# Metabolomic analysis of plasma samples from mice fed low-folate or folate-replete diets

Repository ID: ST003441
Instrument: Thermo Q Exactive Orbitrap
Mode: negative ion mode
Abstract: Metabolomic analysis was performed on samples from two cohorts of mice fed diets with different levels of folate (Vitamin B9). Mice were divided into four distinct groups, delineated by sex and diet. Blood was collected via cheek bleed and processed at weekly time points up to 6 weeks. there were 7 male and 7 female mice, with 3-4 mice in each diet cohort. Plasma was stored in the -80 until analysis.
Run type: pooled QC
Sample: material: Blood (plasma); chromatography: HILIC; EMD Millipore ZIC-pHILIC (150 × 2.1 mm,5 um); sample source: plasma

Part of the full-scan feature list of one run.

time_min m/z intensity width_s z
12.19 138.988 2.4e4 23 -
12.21 340.932 1.0e5 10 1
12.21 262.954 5.6e4 10 -
12.21 337.900 5.4e4 70 -
12.21 373.040 5.1e4 7 -
12.21 418.909 3.6e4 11 -
12.21 88.004 2.8e4 106 -
12.23 406.904 1.2e5 23 1
12.23 484.881 4.7e4 7 -
12.23 338.897 3.0e4 38 -
12.25 426.881 1.2e5 5 -
12.25 200.987 5.8e4 12 -
12.25 334.865 4.7e4 6 -
12.25 258.894 3.7e4 6 -
12.25 158.010 2.8e4 11 -
12.25 419.012 2.6e4 14 -
12.25 219.052 2.6e4 17 -
12.25 264.899 2.3e4 5 -
12.25 390.982 2.2e4 13 -
12.27 260.874 1.9e5 7 -
12.27 408.871 8.2e4 4 -
12.27 236.912 8.2e4 8 -
12.27 224.907 8.0e4 7 -
12.27 136.940 7.9e4 5 -
12.27 216.919 7.8e4 19 -
12.27 134.916 7.7e4 5 -
12.27 271.925 6.2e4 5 -
12.27 332.890 5.7e4 4 -
12.27 274.897 5.6e4 6 -
12.27 238.901 5.2e4 8 -
12.27 336.870 5.1e4 22 -
12.27 331.892 4.8e4 7 -
12.27 378.871 4.1e4 5 -
12.27 96.954 3.2e4 8 -
12.27 229.003 2.8e4 7 -
12.27 214.918 2.8e4 18 -
12.27 360.861 2.8e4 11 -
12.27 125.061 2.3e4 81 -
12.29 253.915 2.3e5 7 -
12.29 254.912 2.2e5 9 -
